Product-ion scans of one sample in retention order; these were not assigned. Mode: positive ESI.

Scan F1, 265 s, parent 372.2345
strong (>30%): 372.2376
medium (5-30%): 188.0706 279.1979 279.6995
weak (<5%): 126.1018 159.0919 205.0971 230.1654 280.2006 342.7140

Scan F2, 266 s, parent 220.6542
strong (>30%): 134.9561 178.0057 191.0849 196.0170
medium (5-30%): 98.9825 130.0644 132.0441 150.0105 158.0614 206.0003

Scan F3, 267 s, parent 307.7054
strong (>30%): 110.0589 119.0634 120.0802 131.0486 136.9736 158.0624 304.1147 307.7099
medium (5-30%): 126.1026 305.1169

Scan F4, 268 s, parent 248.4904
strong (>30%): 112.0860 115.0857 126.1019 130.0645 146.0595 159.0918 170.0600 188.0705 214.1518 233.1589

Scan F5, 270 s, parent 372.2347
strong (>30%): 372.2375
medium (5-30%): 188.0709 279.1978 279.6997
weak (<5%): 126.1017 159.0917 205.0970 223.1568 256.1947 342.7136

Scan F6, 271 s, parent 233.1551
strong (>30%): 132.1013 231.1701
medium (5-30%): 120.0803 126.0999 129.1024 151.0393 185.1659 187.0861 230.0784 233.1582

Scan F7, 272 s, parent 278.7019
strong (>30%): 120.0797 131.0483 192.0934 220.0884
medium (5-30%): 112.0859 130.0652 201.0646 203.0849 235.1107 247.0722

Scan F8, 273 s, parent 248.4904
strong (>30%): 112.0860 130.0644 146.0595 159.0917 170.0602 188.0706 233.1588
medium (5-30%): 115.0858 126.1017 237.8309

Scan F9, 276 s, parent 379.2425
strong (>30%): 379.2454
medium (5-30%): 159.0917 188.0706 286.2056 286.7070
weak (<5%): 112.0859 126.1018 205.0971 230.1647 256.2132

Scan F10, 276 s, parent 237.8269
strong (>30%): 132.0796 158.0838 159.0915
medium (5-30%): 112.0863 115.0858 126.1024 130.0647 160.0950 188.1509 225.1706

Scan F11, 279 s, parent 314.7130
strong (>30%): 188.0706 314.7165
medium (5-30%): 126.1018 130.0651 159.0916 205.0965 221.1596 237.8313 253.1660 263.2029

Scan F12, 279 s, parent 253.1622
strong (>30%): 112.0859 126.1018 130.0644 146.0595 159.0916 170.0600 188.0705 188.1506 237.8308
medium (5-30%): 115.0857

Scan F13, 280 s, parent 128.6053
strong (>30%): 103.0533
medium (5-30%): 95.0493 100.0864 102.0457 104.0552 105.0425 107.0448 112.9566 115.0513 117.0559

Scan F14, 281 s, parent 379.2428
strong (>30%): 379.2454
medium (5-30%): 159.0916 188.0706 286.2056 286.7071
weak (<5%): 126.1018 205.0971 230.1649 256.2129 349.7213

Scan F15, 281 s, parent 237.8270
strong (>30%): 112.0860 132.0796 159.0917 188.0698 237.8305
medium (5-30%): 126.1013 130.0647 158.0840 188.1507 217.0856

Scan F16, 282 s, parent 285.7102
strong (>30%): 126.1014 130.0640 151.0390 188.0697 285.7129
medium (5-30%): 112.0859 146.0606 159.0916 211.1443 237.8297

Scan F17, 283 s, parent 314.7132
strong (>30%): 114.0904 142.0856 213.1595
medium (5-30%): 115.0935 143.0889 150.1287 185.1646 188.1756 196.1331 301.2592

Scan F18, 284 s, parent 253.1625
strong (>30%): 112.0859 126.1018 130.0643 146.0594 159.0916 170.0600 188.0704 188.1505 237.8309
medium (5-30%): 221.1596

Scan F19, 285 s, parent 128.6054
strong (>30%): 103.0527 105.0432
medium (5-30%): 99.9342 102.0445 104.0568 105.0695 117.0581 125.0383 126.1022 127.0519

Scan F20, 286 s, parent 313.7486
strong (>30%): 114.0904 142.0857 213.1597
medium (5-30%): 143.0891 185.1648 188.1757 196.1332 220.1678 301.2597 313.7519

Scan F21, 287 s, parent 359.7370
strong (>30%): 359.7400
medium (5-30%): 120.0798 126.1019 286.2058 286.7071
weak (<5%): 112.0858 166.0860 230.1647 239.1868 330.2161

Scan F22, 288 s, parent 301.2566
strong (>30%): 117.0694 129.0687 130.0656 189.0543 217.0489
medium (5-30%): 115.0532 120.0790 133.0633 146.0587 190.0572

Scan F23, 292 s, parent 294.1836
strong (>30%): 130.0645 159.0916 185.1035 188.0706 225.1706 253.1658 270.1919
medium (5-30%): 112.0859 146.0592 205.0972

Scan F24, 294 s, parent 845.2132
strong (>30%): 136.0612 348.0703
medium (5-30%): 349.0731 540.0332
weak (<5%): 137.0640 410.0262

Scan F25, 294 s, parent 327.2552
strong (>30%): 114.0904 142.0860 171.1486
medium (5-30%): 115.0928 131.1286 185.1642 199.1445 213.1679 230.1977 312.2292

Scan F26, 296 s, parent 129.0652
strong (>30%): 95.9917 102.0454 103.0515 105.0449 105.0687 127.0546 129.0690
medium (5-30%): 95.0463 115.0502 126.0473

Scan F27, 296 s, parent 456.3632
strong (>30%): 114.0900 142.0863 182.0501 266.1076 334.7639 343.2810 456.3652
medium (5-30%): 97.0268 213.1594 335.2681

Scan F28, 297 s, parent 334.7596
strong (>30%): 114.0903 142.0856 185.1647 213.1605 326.2449
medium (5-30%): 115.0936 143.0890 230.1973 327.2482 334.7628

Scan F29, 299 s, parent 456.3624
strong (>30%): 114.0898 142.0854 334.7651 335.2644 343.2816 400.2501 456.3648
medium (5-30%): 120.0799 185.1650 213.1617

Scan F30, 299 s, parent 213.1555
strong (>30%): 98.0592 103.0534 106.0649 114.0928 121.0255 137.0714 138.1266 154.0749 183.1506 211.1437

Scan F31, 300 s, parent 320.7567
strong (>30%): 100.1109 114.0903 128.1062 142.0856 151.0385 188.1758 227.1755 259.0602
medium (5-30%): 156.1012 213.1597

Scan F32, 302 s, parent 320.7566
strong (>30%): 100.1109 114.0902 142.0856 213.1596 227.1755
medium (5-30%): 128.1063 185.1643 188.1759 318.1653 320.7601

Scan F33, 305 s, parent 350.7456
strong (>30%): 114.0905 118.0676 142.0859 217.1370 343.2812
medium (5-30%): 213.1617 230.1969 245.1313 344.2837 350.7476

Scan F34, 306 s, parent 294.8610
strong (>30%): 100.1111 104.0511 132.1006 133.0853 159.0916 188.0704 232.8381 244.2127 294.8647
medium (5-30%): 126.1015

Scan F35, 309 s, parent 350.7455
strong (>30%): 118.0676 142.0858 173.0420 343.2817
medium (5-30%): 114.0908 213.1623 217.1369 233.0626 245.1319 350.7492

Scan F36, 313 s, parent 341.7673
strong (>30%): 100.1109 114.0905 142.0856
medium (5-30%): 128.1062 185.1647 213.1608 227.1756 326.2466 340.2598 341.7706

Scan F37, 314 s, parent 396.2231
strong (>30%): 396.2261
medium (5-30%): 286.2061 286.7072
weak (<5%): 112.0862 126.1018 193.0526 222.0319 230.1653 256.2134 366.7011

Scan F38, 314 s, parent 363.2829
strong (>30%): 114.0903 142.0855 188.1755 213.1594 326.2435 363.2862
medium (5-30%): 122.0641 133.0854 185.1651 327.2477

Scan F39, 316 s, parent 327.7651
strong (>30%): 100.1110 114.0899 128.1067 142.0858
medium (5-30%): 101.1134 156.1014 188.1770 210.1485 227.1753 327.7655

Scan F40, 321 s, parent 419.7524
strong (>30%): 419.7559
medium (5-30%): 270.1743 326.7153 379.2454 379.7467
weak (<5%): 159.0907 188.0706 205.0967 327.2171 411.2421

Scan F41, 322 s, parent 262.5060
strong (>30%): 130.0644 131.0483 159.0912 237.8307 238.1649
medium (5-30%): 126.1017 132.0799 188.1505 216.1013 221.1603

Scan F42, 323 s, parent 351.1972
strong (>30%): 100.1108 114.0906
medium (5-30%): 128.1062 142.0858 156.1013 199.1802 227.1759 340.2607 343.2813 348.7780

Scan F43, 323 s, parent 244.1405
strong (>30%): 103.0533 120.0804 128.0609 129.0681 131.0481 157.0637
medium (5-30%): 98.0578 105.0694 115.0521 127.0523

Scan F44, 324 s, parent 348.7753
strong (>30%): 100.1109 114.0906 142.0858
medium (5-30%): 128.1063 156.1012 199.1804 227.1756 340.2600 343.2815 348.7787

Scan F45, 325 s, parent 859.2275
strong (>30%): 136.0610 348.0699
medium (5-30%): 349.0730 540.0343
weak (<5%): 859.2275

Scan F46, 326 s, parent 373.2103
strong (>30%): 114.0902 142.0857 188.1756 213.1597 326.2446
medium (5-30%): 133.0860 144.0754 185.1639 370.2919 370.7950

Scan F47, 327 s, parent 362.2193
strong (>30%): 100.1109
medium (5-30%): 102.0663 114.0904 128.1069 133.0845 142.0855 156.1015 199.1801 227.1738 233.0118

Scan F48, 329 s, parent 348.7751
strong (>30%): 100.1108
medium (5-30%): 114.0904 128.1063 142.0856 156.1015 213.1602 227.1767 340.2609 343.2810 348.7784

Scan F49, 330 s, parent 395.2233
strong (>30%): 133.0855 144.0761 392.2530 392.7539 393.2467
medium (5-30%): 166.0898 177.1124 188.0708 188.1033 299.2137

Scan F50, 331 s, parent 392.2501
strong (>30%): 392.2531
medium (5-30%): 133.0852 144.0766 159.0914 166.0899 177.1117 188.0704 299.2135 299.7133 300.2037

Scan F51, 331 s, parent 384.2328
strong (>30%): 134.0264
medium (5-30%): 102.0665 133.0851 165.9987 173.0420

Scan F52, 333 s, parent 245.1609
strong (>30%): 98.0588 120.0803 128.0619 129.0682 157.0646 173.0599
medium (5-30%): 95.0843 144.0565 201.0525 202.0547

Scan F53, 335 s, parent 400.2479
strong (>30%): 400.2506
medium (5-30%): 307.2110 307.7120
weak (<5%): 109.0749 159.0920 188.0705 196.1077 205.0969 213.1344 251.1701

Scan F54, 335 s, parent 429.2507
strong (>30%): 429.2533
medium (5-30%): 336.2139 379.2451 379.7462
weak (<5%): 133.0855 159.0914 188.0705 205.0973 286.2057 336.7156

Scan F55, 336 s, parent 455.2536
strong (>30%): 433.2622 433.7633
medium (5-30%): 133.0852 188.0709 340.2218 340.7235 434.2650 455.2559
weak (<5%): 205.0977

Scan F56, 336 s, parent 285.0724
strong (>30%): 120.0836 173.0597 201.0546
medium (5-30%): 126.0835 128.1071 141.0887 159.0441 174.0636 202.0572
weak (<5%): 222.1228

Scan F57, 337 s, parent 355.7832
strong (>30%): 100.1108
medium (5-30%): 101.1141 114.0908 128.1062 142.0856 156.1014 199.1806 227.1767 354.2765 355.7859

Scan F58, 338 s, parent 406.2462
strong (>30%): 102.0660 124.0799 133.0855 385.2451
medium (5-30%): 155.0996 177.1125 292.2054 314.2007 314.7038 385.7481

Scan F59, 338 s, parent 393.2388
strong (>30%): 100.1106 114.0904 120.0796 142.0862 185.1653 213.1617 227.1759 233.1647 326.2441 340.2586

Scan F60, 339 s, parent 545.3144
strong (>30%): 133.0848 177.1123 326.2438
medium (5-30%): 239.1495 243.1238 283.1765 327.1989 379.2459 400.2538 545.3165

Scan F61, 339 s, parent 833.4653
strong (>30%): 424.2061 833.4645
medium (5-30%): 133.0868 189.1315 233.0929 250.1479 407.1846 829.4337 830.4398 830.4691

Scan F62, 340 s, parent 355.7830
strong (>30%): 100.1109
medium (5-30%): 114.0906 128.1061 142.0855 156.1013 199.1806 227.1770 340.2605 354.2767 355.7865

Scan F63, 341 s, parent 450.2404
strong (>30%): 450.2437
medium (5-30%): 133.0852 144.0762 447.2378
weak (<5%): 166.0901 188.1030 379.2460 447.1733 447.2738 448.2295

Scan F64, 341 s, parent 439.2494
strong (>30%): 133.0849 144.0766 166.0895 177.1115 188.1032
medium (5-30%): 102.0667 210.1158 379.2465 413.7554 435.7530

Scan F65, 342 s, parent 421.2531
strong (>30%): 232.1330 250.1435 407.1808
medium (5-30%): 176.0560 215.1064 233.1172 251.1469 274.0708 390.1544 408.1660

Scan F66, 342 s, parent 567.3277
strong (>30%): 133.0843 177.1124 567.3298
medium (5-30%): 95.0478 239.1454 258.1175 261.0688 262.0752 379.2493 399.6937

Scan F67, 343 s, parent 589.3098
strong (>30%): 133.0852 177.1119
medium (5-30%): 155.0712 199.0963 221.1395 239.1489 243.1232 283.1736 327.2029 587.0566

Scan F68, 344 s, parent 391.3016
strong (>30%): 114.0907 142.0856 185.1649 213.1602 326.2438 343.2821 391.3047
medium (5-30%): 285.2290 327.2474 378.7288

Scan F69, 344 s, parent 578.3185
strong (>30%): 576.2686
medium (5-30%): 133.0860 172.0697 189.1362 256.1273 287.1384 378.7297 391.8024 392.8087 425.1892

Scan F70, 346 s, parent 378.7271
strong (>30%): 285.6898 378.7296
medium (5-30%): 159.0919 188.0708 220.1422 229.1478 274.0375 276.0350 286.1920 359.0539

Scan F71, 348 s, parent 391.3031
strong (>30%): 114.0903 142.0857 185.1646 213.1599 326.2443 343.2787 378.7306 379.2311
medium (5-30%): 327.2471 391.3049

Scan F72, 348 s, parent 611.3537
strong (>30%): 133.0852 177.1123
medium (5-30%): 175.0965 195.1234 221.1385 239.1489 283.1750 327.2017 415.2503 611.3551

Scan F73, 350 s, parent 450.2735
strong (>30%): 124.0808 128.0713 129.0705 133.0845 159.0438 188.0713 274.0384 398.2550 398.7546 447.1708

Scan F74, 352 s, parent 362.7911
strong (>30%): 100.1109 128.1063
medium (5-30%): 101.1144 114.0907 156.1014 199.1800 227.1767 241.1911 354.2763 362.7943

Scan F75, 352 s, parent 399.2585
strong (>30%): 100.1106 142.0856 399.2613
medium (5-30%): 114.0906 185.1655 213.1609 306.2215 306.7214 326.2433 340.2600

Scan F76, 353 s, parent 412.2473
strong (>30%): 157.0643 321.2273 412.2504
medium (5-30%): 100.1112 159.0915 232.1343 319.2116 321.7264 408.1848 410.2396

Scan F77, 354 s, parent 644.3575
strong (>30%): 133.0849 177.1122 407.1813 644.3593
medium (5-30%): 425.1925 430.2516 435.2954 481.2657 525.2880 640.3472

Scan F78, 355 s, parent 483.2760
strong (>30%): 133.0855 177.1120 407.1811
medium (5-30%): 111.0434 131.0698 250.1456 379.2434 390.1579 408.1844 481.2621

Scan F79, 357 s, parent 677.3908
strong (>30%): 133.0854 177.1123
medium (5-30%): 131.0697 134.0886 155.0698 221.1378 239.1494 243.1231 283.1751 287.1479

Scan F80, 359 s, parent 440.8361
strong (>30%): 213.1595 326.2437
medium (5-30%): 114.0904 142.0857 185.1648 230.1984 327.2469 334.7638 439.3279
weak (<5%): 440.8381

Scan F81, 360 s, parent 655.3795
strong (>30%): 133.0851 177.1141
medium (5-30%): 111.0433 155.0689 233.0928 327.2023 359.0542 371.2263 407.1828 425.1905

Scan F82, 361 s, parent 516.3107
strong (>30%): 133.0855 177.1123
medium (5-30%): 124.0794 144.0667 155.0971 221.1386 302.1956 379.2466 437.2348 481.2640

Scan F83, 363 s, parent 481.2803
strong (>30%): 133.0853 177.1119
medium (5-30%): 131.0697 195.1222 221.1379 239.1484 283.1748 415.2542 459.2814 481.2834

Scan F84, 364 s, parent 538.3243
strong (>30%): 133.0855 177.1116
medium (5-30%): 124.0807 134.0265 146.0933 155.0984 221.1385 374.1575 379.2451 392.1708

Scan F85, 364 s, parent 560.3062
strong (>30%): 133.0852 155.0988 177.1121
medium (5-30%): 102.0663 124.0799 199.1253 221.1382 243.1511 421.2735 560.3102

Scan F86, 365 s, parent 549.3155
strong (>30%): 133.0850 547.2921 547.6281
medium (5-30%): 166.0896 177.1126 406.2680 406.7723 545.2866 545.6213 545.9524

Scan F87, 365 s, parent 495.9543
strong (>30%): 133.0853 177.1124
medium (5-30%): 113.0588 131.0698 155.0981 195.1228 221.1383 239.1488 492.3388 495.9595

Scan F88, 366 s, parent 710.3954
strong (>30%): 133.0856 318.1720 404.2537 404.7523 425.1940 426.1966
medium (5-30%): 177.1118 481.2587 586.2078 710.3970

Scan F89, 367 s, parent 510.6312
strong (>30%): 133.0852 177.1123
medium (5-30%): 131.0700 134.0881 195.1226 221.1384 239.1494 283.1757 327.2002 371.2272

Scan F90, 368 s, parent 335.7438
strong (>30%): 129.1017 130.0858 147.1121 171.1491 185.1649 199.1442 213.1597 260.1967
medium (5-30%): 242.1853 312.2278

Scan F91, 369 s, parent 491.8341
strong (>30%): 185.1285 491.8372
medium (5-30%): 133.0854 177.1121 213.1593 256.2013 275.1717 284.1960 388.2556 487.3232

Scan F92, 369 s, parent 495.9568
strong (>30%): 133.0857 491.8380 492.3389 492.8399
medium (5-30%): 177.1123 185.1284 275.1721 284.1967 388.2568 493.3418

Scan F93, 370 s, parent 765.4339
strong (>30%): 133.0852 177.1122
medium (5-30%): 113.0590 131.0698 134.0884 175.0970 221.1398 283.1771 327.1998 415.2550

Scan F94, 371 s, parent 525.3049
strong (>30%): 133.0853 177.1121
medium (5-30%): 155.0987 221.1387 239.1491 283.1753 327.2003 352.1500 415.2542 525.3103

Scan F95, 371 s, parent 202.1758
strong (>30%): 103.0540 115.0527 117.0705 131.0498 142.1580 145.0661 172.0507 173.0586 187.0748
medium (5-30%): 105.0321

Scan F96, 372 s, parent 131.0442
strong (>30%): 103.0531
medium (5-30%): 95.0479 102.0455 104.0569 105.0441

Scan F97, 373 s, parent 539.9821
strong (>30%): 133.0853 177.1123
medium (5-30%): 113.0587 131.0699 134.0891 195.1228 221.1384 283.1755 371.2275 539.9867

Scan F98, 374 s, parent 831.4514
strong (>30%): 831.4536
medium (5-30%): 133.0850 177.1124
weak (<5%): 113.0583 221.1376 525.2904 820.4622 820.9641 828.9749 829.4752

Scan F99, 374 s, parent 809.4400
strong (>30%): 133.0852 177.1129 809.4421
medium (5-30%): 131.0705 134.0883 221.1394 265.1656 283.1764 327.2010 806.9672

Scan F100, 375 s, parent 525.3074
strong (>30%): 133.0854 177.1126 273.1096 352.1505
medium (5-30%): 221.1376 353.1535 379.2469 521.2814 521.7805 525.3116

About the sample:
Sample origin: Photorhabdus or Xenorhabdus
MS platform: impact
Preparation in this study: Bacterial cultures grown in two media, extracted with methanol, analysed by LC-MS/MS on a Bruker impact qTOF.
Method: Bruker impact qTOF LC-MS/MS
Material: bacterial culture extract
Extract: methanol
Project: PhotoXeno Thai screen
